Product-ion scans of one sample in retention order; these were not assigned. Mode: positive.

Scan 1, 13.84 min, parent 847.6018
# 25-100%
847.6070
# 5-25%
455.3156
# 0-5%
299.2518 398.3149 456.3166 225.0787 845.5557 349.1415 437.1918 189.0413

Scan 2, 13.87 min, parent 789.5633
# 25-100%
789.5635 184.0724
# 5-25%
397.2753 185.0781 415.2818
# 0-5%
186.0752 787.5229 362.3021 165.0911 177.0754 357.2782 787.5960 201.1660 233.1580 373.1633 256.2537 460.3189 115.9589 295.1411 661.4948 786.5999 349.1583 454.2918 787.6584

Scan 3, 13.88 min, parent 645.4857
# 25-100%
645.4873
# 5-25%
209.0767
# 0-5%
282.2650 123.0412 199.1427 151.0742 286.0188 183.1183 337.2529 213.9308 147.1212 310.1947 251.0879 355.2594 591.4427 207.1015 210.1873

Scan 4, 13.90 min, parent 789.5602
# 25-100%
789.5627
# 5-25%
184.0724 415.2805
# 0-5%
397.2720 358.2801 416.2835 359.2782 398.2769 362.3042 357.2757 185.0769 417.2903

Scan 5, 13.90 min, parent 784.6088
# 25-100%
357.2792 184.0731 358.2816
# 5-25%
339.2677
# 0-5%
375.2872 359.2860 275.2036 185.0795 149.1302 221.1515 321.2607 243.2082 163.1496

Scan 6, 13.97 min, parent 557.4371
# 25-100%
557.4379
# 0-5%
267.1230 123.1176 197.0773 177.0945 221.0683 107.0904 121.1007 405.3528

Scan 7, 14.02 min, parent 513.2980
# 25-100%
142.9387 256.2632 257.2684 283.2656
# 5-25%
237.1096 284.2628 513.3029 268.1824 123.0839 211.0645

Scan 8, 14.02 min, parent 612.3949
# 25-100%
182.0494 612.3891 544.3304 556.3277 196.0652 250.1137
# 5-25%
194.0483 557.3349 545.3298 183.0471 558.3391
# 0-5%
162.9046 502.3281 546.3276 252.1147 197.0691 545.2846 223.0618 135.1034 216.9287 251.1123 240.9396 514.3175 133.1011 95.0859 195.0395 123.0420 134.0460 263.1257 198.0613 193.0818 117.9600 184.9524 242.8688 272.0517

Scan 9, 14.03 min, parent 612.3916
# 25-100%
182.0493 250.1120 544.3314 612.3938
# 5-25%
196.0642 556.3326 194.0498 557.3351 545.3345 183.0524
# 0-5%
184.0428 251.1128 502.3201 558.3234 131.0842 197.0748 195.0467 303.2616 123.0415

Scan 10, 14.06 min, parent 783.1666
# 25-100%
184.0735 783.1720
# 5-25%
464.2793 357.2812 208.0629 465.2802 302.0534 357.0803 462.2596 185.0755 221.1430
# 0-5%
355.0722 215.1753 356.0634 193.0826 135.1144 253.0968 261.1920 340.2835 300.0665 360.0380 151.1465 464.2091 397.1854 325.2064 583.8943 203.1917 301.2440 300.1290

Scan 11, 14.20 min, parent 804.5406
# 25-100%
486.2626 504.2727 148.0017
# 5-25%
487.2669 505.2735 488.2549 184.0715 406.3351 361.2489 433.2186 801.5717 661.5131 787.5333 123.0470 150.0021 768.5148 197.0825 220.2056 430.2939 363.2913 175.1357 284.8035 506.2639 244.1309 223.0961 327.1801 400.7665 140.1485 679.5206

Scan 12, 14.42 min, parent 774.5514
# 25-100%
313.2716 364.3246
# 5-25%
184.0723 365.3153 478.2911 455.2879 314.2811 181.0855 454.2819 209.0853 464.2657 497.3293 191.1778 382.3408 193.1935 258.0725 86.0581 149.1366 496.3056 109.0998 121.0669 293.2105 147.1193 136.1104

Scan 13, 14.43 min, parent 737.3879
# 25-100%
342.2774 705.3665
# 5-25%
306.2868 318.0539 707.3674 343.2904 735.5386 286.0252 706.3733 346.0868 337.2738 288.0219 708.3733 164.1112 195.0959 287.0370 320.0485
# 0-5%
127.1085 285.9990 229.1557 109.0997 348.0885 734.4890 337.2495 706.3314 241.1328 433.2451

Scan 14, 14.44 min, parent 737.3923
# 25-100%
342.2769
# 5-25%
705.3623 343.2826 286.0243 707.3569 306.2775 706.3642 318.0533 346.0884 735.5493 337.2708 319.0657
# 0-5%
344.2875 708.3668 81.0663 201.1627 184.0715 735.4940 288.0123 347.0831 239.1261 327.1424 735.3959 181.0808 348.0820 623.4908 336.2609 673.3351 397.2158 343.2261

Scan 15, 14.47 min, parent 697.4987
# 25-100%
264.2656 697.4994 401.2674 402.2648 695.5199
# 5-25%
282.2729 524.4973 179.1484 265.2618 403.2825 165.0868 573.4814 587.4531 536.2928 256.2561 147.1211 695.3783 502.5023 252.2726 280.1029 311.1188 123.0408 319.2262 95.0868 275.1996 161.1388 490.4947 143.0751 400.2402 321.2269 525.4943 277.2146 242.0714 308.1515

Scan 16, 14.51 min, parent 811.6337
# 25-100%
184.0729 552.5336 383.3303
# 5-25%
357.2817 553.5432 326.3096 384.3372 401.3543 809.6003
# 0-5%
201.1661 365.3108 185.0749 771.1855 95.0844 339.2679 283.2450 195.0585 626.5319 255.2084 381.3159 363.3084 534.5143 308.3003 640.4520 309.2984 231.1760 192.1861 269.1754 358.2839

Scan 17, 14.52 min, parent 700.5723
# 25-100%
264.2682
# 5-25%
282.2775 252.2695 265.2707 401.2684 697.4970 698.5023 520.5033
# 0-5%
521.5105 402.2683 266.2789 417.2656 418.2604 179.1443 683.5649 256.2656 682.5570 184.0742

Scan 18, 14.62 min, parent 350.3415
# 25-100%
350.3427
# 5-25%
153.1170 91.0552 239.1912 257.0606
# 0-5%
112.0727

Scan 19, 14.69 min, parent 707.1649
# 25-100%
707.1709
# 5-25%
357.0656 355.0683 356.0693 299.0563 225.0659 184.0706 300.0659
# 0-5%
361.0254 607.3820 495.2767 360.0242 551.3239 358.0747 575.4949 224.0739 663.4572 286.0152 223.0618 454.3049 344.0230 597.4921 362.0276 359.0316 431.0840 608.3926 430.0953 142.9394 534.5294 134.9787 343.0169 302.0598 239.2347 340.2682 301.0485 271.0013

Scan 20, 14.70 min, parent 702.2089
# 25-100%
355.0687 299.0621 359.0291 223.0630 356.0706 285.0096 225.0421
# 5-25%
357.0669 360.0294 429.0892 281.0507 371.1012 341.0192 430.0891 300.0628 297.0835 167.0567 286.0080 301.0553 224.0629 149.0436 267.0023 361.0244 342.0141 358.0697 282.0501
# 0-5%
373.0939 303.0167 207.0349 343.0162 358.9899 267.9970 239.0935 431.0862 287.0099 226.0443

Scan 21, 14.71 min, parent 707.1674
# 25-100%
707.1688
# 5-25%
357.0689 355.0707 356.0717
# 0-5%
223.0615 359.0305 301.0620 300.0624 299.0629 361.0259 285.0089 358.0688 225.0453 360.0270 286.0115 224.0636 373.1008 431.0880 287.0052 362.0236 226.0588 371.0997 432.0952 281.0522 168.0544 495.2666 268.9962 302.0567 341.0074 227.0302 597.4807 283.0486 342.0164 268.0016 167.0523 344.2955

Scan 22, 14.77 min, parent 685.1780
# 25-100%
355.0695 359.0316 299.0635 285.0058 223.0630 575.5017 357.0697 225.0407
# 5-25%
360.0236 167.0600 356.0777 239.0978 224.0628 341.0280 414.3016 281.0516 429.0881 149.0458 223.0935 371.1117 169.0299 119.0858 195.0579 239.2371 189.1612 194.0948 295.1156 403.1699 108.0593 207.0354 373.0793 137.1344 369.1844 123.0408 267.0085 147.0575

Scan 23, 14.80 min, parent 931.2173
# 25-100%
929.2268 931.2264
# 5-25%
599.5118 879.7446 358.0695 880.7454 356.0651 355.0689 357.0730 301.0636 372.0947 299.0644 373.1058 337.2732 599.4653 359.0312 600.5198 313.2793 371.1099 339.2901 167.0534 929.1502 599.4298 361.0153 149.1308 237.1154 431.0822 115.0398 245.2207

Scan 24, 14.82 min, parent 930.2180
# 25-100%
930.2294
# 5-25%
356.0671 357.0707 355.0671 300.0634 879.7367 361.0258 373.1019 599.5078 358.0734 359.0657 223.0647 601.5127 431.1018 374.1075 285.0109 283.0450 375.0791 301.0565 168.0609 600.4956 447.1217
# 0-5%
225.0508 239.0891 263.2336 372.1111 174.1342 371.1024

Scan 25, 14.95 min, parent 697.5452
# 25-100%
695.5187 401.2648 397.2745 323.2565
# 5-25%
324.2599 417.2537 402.2701 640.5009 395.2571 419.2739 573.4887 311.2184 416.2448 313.2621 415.2362 237.1059 133.0952 400.1883 451.1993 421.2177 318.2100 414.3026 694.5267 524.5103 647.4077 291.1032 314.1967 513.2567 321.2473 119.0902

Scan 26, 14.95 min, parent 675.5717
# 25-100%
357.2791 358.2809
# 5-25%
355.2613 673.4990 309.2571 163.1496 215.1763 339.2669 261.1841 161.1341 181.1202 377.2644 175.1417 227.1452 135.1139 283.2610 147.1134 203.1780
# 0-5%
265.2513 149.1342 275.1931 187.1472 247.1703 263.2012 337.2531 209.1536 195.1380 145.1014 189.1643 211.1478 299.2564 201.1616 245.1473 167.1040 105.0675 229.1612

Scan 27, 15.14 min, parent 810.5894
# 25-100%
492.3145 184.0750 493.3183 339.2703
# 5-25%
321.2640 201.1654 215.1841 340.2664 494.3207 185.1348 124.9993 329.1642 238.2553 131.0839 456.2587 199.1528 552.5435 480.2854 337.2402 236.0917 147.1116 263.2367 175.1456 344.2966 237.1110 344.1915 365.2098 109.1029 117.0951 91.0587
# 0-5%
432.3313 297.2532 711.5023 95.0877 161.1319 342.1450

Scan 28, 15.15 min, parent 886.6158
# 25-100%
494.3274 495.3298
# 5-25%
357.2750 492.3060 493.3095 358.2776 341.2858 850.5961 494.2551 496.3276 197.1216 323.2571 342.2818 295.1167
# 0-5%
723.5416 231.1731 135.1184 318.1645 203.1780 298.2723 187.1407 259.1195 396.1828 182.0568 340.2887 884.4354 223.1744

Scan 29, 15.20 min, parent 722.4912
# 25-100%
685.4370 551.3278 495.2642 607.3888
# 5-25%
663.4553 608.3970 439.2023 496.2703 552.3312 664.4626
# 0-5%
184.0748 109.0967 609.3915 495.2170 595.4669 665.4589 719.5491 719.4671 97.0667 440.2000 596.4790 553.3289 134.9811 662.4475 497.2702

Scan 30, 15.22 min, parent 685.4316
# 25-100%
685.4343

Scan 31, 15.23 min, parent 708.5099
# 25-100%
495.2643 551.3270 607.3875 663.4490 496.2689 552.3307 608.3925
# 5-25%
664.4565 439.2015 599.4999 609.4036 553.3299 440.2051
# 0-5%
647.4209 497.2705 134.9819 665.4572 337.2730 665.4919 595.4594 383.1485 648.4172 363.1686 608.3074

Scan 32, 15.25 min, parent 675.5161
# 25-100%
375.2492 675.5167
# 5-25%
376.2586 125.0199 435.2758 590.4603 551.3271 356.2939 161.1279 257.2257 256.1578 663.4362 317.2454 673.5774 495.2777 229.1622
# 0-5%
185.0590 355.2535 187.1511 302.2586 615.5276 123.1205 334.2450 221.1154 375.2023

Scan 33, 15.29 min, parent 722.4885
# 25-100%
685.4354 495.2653 551.3276 607.3903
# 5-25%
663.4536 552.3307 608.3938 496.2690 439.2021 664.4585
# 0-5%
497.2745 553.3344 440.2024 665.4583 609.4031

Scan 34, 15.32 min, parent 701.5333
# 25-100%
401.2627 701.5296 402.2669
# 5-25%
699.4915 641.5034 698.5339 427.2551 698.5755 669.4618 323.2542 699.5458 551.3365 495.2713 355.0700 642.5038
# 0-5%
261.2257 315.2368 341.2468 324.2594

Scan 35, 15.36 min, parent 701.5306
# 25-100%
401.2659 701.5333
# 5-25%
402.2682 698.5389 323.2562 699.5502
# 0-5%
599.5103 403.2734 125.0204 495.2603

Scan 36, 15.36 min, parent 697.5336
# 25-100%
697.5392 401.2670
# 5-25%
301.2534 323.2550 302.2535 417.2638 397.2695 243.2143
# 0-5%
551.3253 191.1813 175.1469 219.2150 319.2659 439.1994 495.2690 223.1636 324.2597 199.1539 209.0860 333.1685 177.1627 185.1606 189.1561 113.0582 496.2701 173.1345 607.3995 284.2488 143.0827 599.4833 643.6097 552.3383 694.4965 695.5140 223.0944

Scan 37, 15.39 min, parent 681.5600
# 25-100%
495.2672 551.3285 607.3918 301.2520 552.3286 663.4517 496.2669
# 5-25%
608.3925 319.2629 439.2025 113.0585 302.2540 664.4537 219.2121 383.1415 107.0461 553.3314 121.1023 205.1572 95.0864 283.2414 183.1388 223.1679 135.1161 245.2183 497.2730 159.1173 173.1344
# 0-5%
187.1505 678.5000 665.4611 609.3998 440.2021 137.1320 149.1321 109.0988

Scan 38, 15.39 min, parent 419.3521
# 25-100%
153.0544
# 5-25%
419.3529 262.0495 403.1997
# 0-5%
278.0752 352.6725 147.1158 167.0692 342.0166 154.0597 80.9741 280.0744 191.1457 271.1091

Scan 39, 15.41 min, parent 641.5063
# 25-100%
641.5119
# 5-25%
323.2570 341.2485 357.2717
# 0-5%
97.0970 342.2442 293.1342 384.1311

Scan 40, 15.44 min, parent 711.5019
# 25-100%
495.2650 551.3291 607.3907 608.3941 552.3320 496.2708 663.4551 664.4553
# 5-25%
439.2032 599.5056 609.3966 600.5086 553.3337 440.2060 497.2641 665.4647 651.4948 263.2320 337.2717
# 0-5%
709.5513 136.1107 709.5027 642.5102 109.1035 607.3056 597.4795 648.4153 647.4287 383.1423 175.1526 551.2382 95.0873 307.1111 666.4601 554.3357

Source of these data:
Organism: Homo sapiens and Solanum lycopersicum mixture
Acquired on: maXis
Material: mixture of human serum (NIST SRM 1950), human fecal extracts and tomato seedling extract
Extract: 70/30 methanol/water, SPE Oasis HLB
Serum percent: 0
Dataset: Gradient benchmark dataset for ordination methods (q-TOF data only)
